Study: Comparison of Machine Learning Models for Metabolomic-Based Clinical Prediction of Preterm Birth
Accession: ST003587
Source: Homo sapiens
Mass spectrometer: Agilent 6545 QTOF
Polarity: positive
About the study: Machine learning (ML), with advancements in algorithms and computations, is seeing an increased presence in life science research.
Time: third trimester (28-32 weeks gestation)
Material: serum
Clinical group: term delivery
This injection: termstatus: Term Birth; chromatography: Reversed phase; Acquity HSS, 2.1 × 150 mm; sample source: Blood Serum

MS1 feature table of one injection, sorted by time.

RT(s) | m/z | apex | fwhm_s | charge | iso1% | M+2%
493 | 421.181 | 7.9e2 | 4 | - | - | -
493 | 219.135 | 5.4e2 | 14 | - | - | -
493 | 395.202 | 5.0e2 | 4 | - | - | -
494 | 439.191 | 6.4e2 | 3 | - | - | -
494 | 586.359 | 2.0e3 | 10 | 2 | 62 | -
494 | 608.372 | 1.7e3 | 11 | - | - | -
494 | 255.098 | 1.1e3 | 4 | - | - | -
494 | 437.176 | 1.0e3 | 4 | - | - | -
494 | 440.265 | 6.7e2 | 15 | 2 | 64 | -
495 | 248.161 | 7.6e2 | 5 | - | - | -
495 | 215.104 | 5.7e2 | 3 | - | - | -
495 | 233.151 | 2.3e3 | 4 | 1 | 14 | -
495 | 253.140 | 1.7e3 | 4 | - | - | -
495 | 240.120 | 1.1e3 | 5 | - | - | -
495 | 309.130 | 5.6e2 | 4 | - | - | -
495 | 561.868 | 5.1e2 | 13 | - | - | -
495 | 275.122 | 8.3e2 | 5 | - | - | -
496 | 213.148 | 9.9e2 | 4 | - | - | -
496 | 155.570 | 7.8e2 | 3 | - | - | -
496 | 316.187 | 5.6e2 | 4 | - | - | -
496 | 484.291 | 5.6e2 | 10 | - | - | -
496 | 564.346 | 2.3e3 | 11 | 2 | 58 | -
496 | 404.205 | 1.2e3 | 4 | - | - | -
496 | 539.855 | 5.1e2 | 11 | - | - | -
496 | 387.178 | 1.4e3 | 4 | - | - | -
496 | 425.134 | 1.2e3 | 4 | - | - | -
496 | 418.252 | 1.0e3 | 12 | 2 | 42 | -
496 | 553.355 | 5.4e2 | 11 | - | - | -
497 | 542.333 | 2.5e3 | 10 | 1 | 21 | -
497 | 359.181 | 1.6e3 | 10 | - | - | -
497 | 189.090 | 8.4e2 | 4 | - | - | -
497 | 396.239 | 1.1e3 | 15 | 2 | 45 | -
497 | 291.205 | 5.7e2 | 4 | - | - | -
497 | 207.135 | 2.0e3 | 4 | 1 | 14 | -
497 | 347.180 | 6.3e2 | 5 | - | - | -
498 | 725.461 | 8.0e2 | 15 | - | - | -
498 | 531.342 | 5.9e2 | 11 | 2 | 57 | -
498 | 336.184 | 5.5e2 | 4 | - | - | -
498 | 521.322 | 5.4e2 | 11 | - | - | -
498 | 285.205 | 2.2e3 | 3 | 1 | 18 | -
498 | 303.215 | 1.9e3 | 4 | 1 | 20 | -
498 | 542.835 | 1.3e3 | 10 | - | - | -
498 | 341.168 | 5.0e2 | 6 | - | - | -
499 | 191.598 | 1.1e3 | 3 | - | - | -
499 | 509.328 | 5.2e2 | 11 | - | - | -
499 | 335.181 | 2.3e3 | 4 | - | - | -
499 | 171.085 | 8.5e2 | 3 | - | - | -
499 | 682.439 | 5.1e2 | 15 | - | - | -
500 | 520.320 | 2.3e3 | 11 | 2 | 64 | -
500 | 374.226 | 1.2e3 | 13 | - | - | -
500 | 379.171 | 9.8e2 | 6 | - | - | -
500 | 126.074 | 5.6e2 | 4 | - | - | -
500 | 498.307 | 2.5e3 | 11 | 2 | 52 | -
500 | 517.842 | 5.0e2 | 12 | 2 | 62 | -
501 | 220.167 | 5.9e2 | 4 | - | - | -
501 | 374.728 | 5.7e2 | 13 | - | - | -
501 | 393.187 | 3.1e3 | 4 | 1 | 22 | -
502 | 437.177 | 6.3e2 | 5 | - | - | -
502 | 637.410 | 3.0e3 | 13 | 1 | 31 | -
502 | 681.436 | 1.7e3 | 14 | - | - | -
502 | 259.129 | 6.2e2 | 9 | - | - | -
502 | 593.349 | 5.1e2 | 14 | - | - | -
502 | 254.120 | 1.2e3 | 4 | - | - | -
502 | 495.829 | 5.2e2 | 11 | - | - | -
503 | 476.294 | 2.1e3 | 11 | 2 | 58 | -
503 | 224.603 | 1.5e3 | 4 | 2 | 33 | -
503 | 255.156 | 1.5e3 | 3 | - | - | -
503 | 476.185 | 1.1e3 | 4 | - | - | -
503 | 279.192 | 8.6e2 | 5 | - | - | -
503 | 452.187 | 7.1e2 | 4 | - | - | -
503 | 470.167 | 5.6e2 | 3 | - | - | -
503 | 465.303 | 5.1e2 | 9 | 2 | 50 | -
503 | 386.252 | 3.6e3 | 3 | 1 | 20 | -
503 | 311.145 | 1.7e3 | 7 | 1 | 21 | -
503 | 316.283 | 8.2e2 | 3 | - | - | -
503 | 407.181 | 7.9e2 | 3 | - | - | -
503 | 221.117 | 6.9e2 | 4 | - | - | -
503 | 233.590 | 6.2e2 | 3 | - | - | -
503 | 459.194 | 6.1e2 | 4 | - | - | -
504 | 333.166 | 1.4e3 | 4 | - | - | -
504 | 453.179 | 8.9e2 | 4 | 1 | 34 | -
504 | 454.782 | 8.3e2 | 10 | - | - | -
504 | 251.162 | 7.8e2 | 5 | - | - | -
504 | 388.200 | 7.0e2 | 3 | - | - | -
504 | 341.120 | 2.1e3 | 4 | 1 | 15 | -
504 | 588.429 | 5.9e2 | 12 | - | - | -
504 | 472.301 | 1.4e3 | 3 | 1 | 26 | -
504 | 450.319 | 1.4e3 | 3 | 1 | 31 | -
504 | 277.178 | 1.3e3 | 6 | - | - | -
504 | 414.296 | 5.7e2 | 4 | - | - | -
504 | 291.155 | 5.0e2 | 7 | - | - | -
505 | 531.218 | 1.4e3 | 4 | 1 | 29 | -
505 | 527.310 | 5.0e2 | 13 | 2 | 55 | -
505 | 315.135 | 7.6e2 | 3 | - | - | -
505 | 463.231 | 6.3e2 | 4 | - | - | -
505 | 506.303 | 6.1e2 | 13 | - | - | -
505 | 454.281 | 1.8e3 | 10 | - | - | -
505 | 269.172 | 1.7e3 | 4 | - | - | -
505 | 137.522 | 9.2e2 | 4 | - | - | -
505 | 172.052 | 8.2e2 | 4 | - | - | -
505 | 181.038 | 5.3e2 | 3 | - | - | -
506 | 467.166 | 2.7e3 | 3 | 1 | 25 | -
506 | 307.047 | 1.7e3 | 4 | - | - | -
506 | 242.069 | 1.0e3 | 3 | - | - | -
506 | 324.038 | 7.3e2 | 4 | - | - | -
506 | 121.028 | 5.1e2 | 3 | - | - | -
506 | 299.182 | 3.1e3 | 3 | 1 | 16 | -
506 | 93.989 | 6.7e2 | 5 | - | - | -
506 | 114.501 | 5.6e2 | 4 | - | - | -
506 | 275.161 | 1.0e3 | 13 | - | - | -
506 | 544.403 | 6.4e2 | 12 | - | - | -
507 | 432.268 | 1.2e3 | 12 | - | - | -
507 | 209.117 | 8.5e2 | 4 | - | - | -
507 | 174.559 | 6.9e2 | 4 | - | - | -
507 | 505.969 | 5.3e2 | 11 | - | - | -
507 | 379.207 | 1.1e3 | 4 | - | - | -
507 | 251.127 | 1.7e3 | 4 | - | - | -
508 | 500.377 | 8.6e2 | 11 | - | - | -
508 | 437.192 | 2.8e3 | 3 | 1 | 23 | -
508 | 410.254 | 7.6e2 | 12 | - | - | -
508 | 461.943 | 6.2e2 | 13 | 3 | 111 | -
508 | 316.320 | 6.0e2 | 3 | - | - | -
508 | 313.176 | 5.5e2 | 10 | - | - | -
509 | 439.228 | 2.5e3 | 5 | 1 | 19 | -
509 | 432.769 | 6.1e2 | 10 | - | - | -
509 | 186.956 | 1.2e3 | 128 | - | - | -
510 | 272.293 | 1.2e3 | 4 | - | - | -
511 | 319.150 | 1.6e3 | 4 | - | - | -
511 | 659.908 | 6.8e2 | 13 | 2 | 41 | -
511 | 476.618 | 6.3e2 | 12 | - | - | -
511 | 445.197 | 6.6e2 | 11 | - | - | -
512 | 171.138 | 8.6e2 | 3 | - | - | -
512 | 153.127 | 7.3e2 | 5 | - | - | -
512 | 535.324 | 6.3e2 | 19 | - | - | -
512 | 193.120 | 5.3e2 | 4 | - | - | -
512 | 369.226 | 2.5e3 | 4 | 1 | 17 | -
512 | 209.153 | 2.4e3 | 3 | - | - | -
512 | 231.135 | 1.3e3 | 4 | - | - | -
512 | 331.150 | 8.4e2 | 4 | - | - | -
512 | 332.315 | 6.4e2 | 4 | - | - | -
512 | 412.324 | 5.6e2 | 11 | - | - | -
513 | 213.096 | 1.4e3 | 4 | - | - | -
513 | 659.406 | 1.0e3 | 10 | - | - | -
513 | 637.895 | 9.2e2 | 9 | - | - | -
513 | 233.609 | 7.1e2 | 4 | - | - | -
513 | 253.119 | 6.3e2 | 4 | - | - | -
513 | 121.088 | 5.2e2 | 2 | - | - | -
513 | 176.143 | 2.7e3 | 4 | 1 | 15 | -
513 | 330.299 | 9.3e2 | 4 | - | - | -
513 | 223.131 | 6.0e2 | 8 | - | - | -
514 | 456.351 | 8.1e2 | 11 | - | - | -
514 | 269.208 | 5.8e2 | 5 | - | - | -
514 | 303.156 | 9.4e2 | 4 | - | - | -
514 | 305.171 | 5.9e2 | 8 | - | - | -
514 | 128.951 | 1.6e3 | 87 | - | - | -
514 | 615.380 | 1.5e3 | 12 | 2 | 69 | -
514 | 513.312 | 7.6e2 | 16 | 2 | 59 | -
514 | 331.223 | 5.8e2 | 6 | - | - | -
514 | 607.364 | 5.5e2 | 11 | - | - | -
515 | 61.007 | 9.8e2 | 50 | - | - | -
515 | 186.185 | 1.6e3 | 3 | - | - | -
515 | 491.298 | 1.1e3 | 19 | - | - | -
515 | 593.868 | 1.0e3 | 12 | - | - | -
516 | 415.210 | 5.6e2 | 4 | - | - | -
516 | 355.209 | 7.9e2 | 4 | - | - | -
516 | 563.338 | 7.0e2 | 9 | - | - | -
516 | 321.166 | 6.3e2 | 6 | - | - | -
516 | 491.801 | 5.2e2 | 16 | - | - | -
517 | 207.135 | 1.1e3 | 4 | - | - | -
517 | 195.583 | 1.2e3 | 4 | - | - | -
517 | 237.145 | 5.6e2 | 5 | - | - | -
518 | 277.140 | 8.9e2 | 5 | - | - | -
518 | 355.147 | 5.7e2 | 5 | - | - | -
518 | 379.207 | 7.6e2 | 4 | - | - | -
518 | 315.155 | 5.4e2 | 6 | - | - | -
518 | 469.286 | 1.5e3 | 12 | 1 | 19 | -
519 | 272.294 | 1.0e3 | 5 | - | - | -
519 | 252.122 | 1.4e3 | 4 | - | - | -
519 | 332.315 | 9.6e2 | 4 | - | - | -
519 | 261.145 | 8.6e2 | 5 | - | - | -
519 | 98.984 | 6.4e2 | 5 | - | - | -
519 | 251.163 | 2.2e3 | 3 | 1 | 15 | -
519 | 447.273 | 1.9e3 | 15 | - | - | -
519 | 571.354 | 1.8e3 | 11 | 2 | 57 | -
519 | 523.301 | 1.1e3 | 3 | 1 | 36 | -
519 | 519.312 | 7.7e2 | 10 | - | - | -
519 | 313.125 | 6.0e2 | 4 | - | - | -
520 | 289.176 | 1.3e3 | 4 | - | - | -
520 | 165.572 | 6.8e2 | 4 | - | - | -
520 | 119.086 | 6.1e2 | 4 | - | - | -
520 | 350.986 | 2.4e3 | 5 | - | - | -
520 | 348.988 | 2.3e3 | 5 | - | - | -
520 | 317.135 | 1.1e3 | 3 | - | - | -
520 | 329.003 | 8.2e2 | 6 | - | - | -
520 | 352.983 | 8.0e2 | 5 | - | - | -
520 | 135.080 | 7.7e2 | 4 | - | - | -
520 | 327.006 | 7.4e2 | 6 | - | - | -
520 | 407.202 | 1.3e3 | 5 | 1 | 26 | -
520 | 239.124 | 9.8e2 | 3 | - | - | -
520 | 212.200 | 8.9e2 | 4 | - | - | -
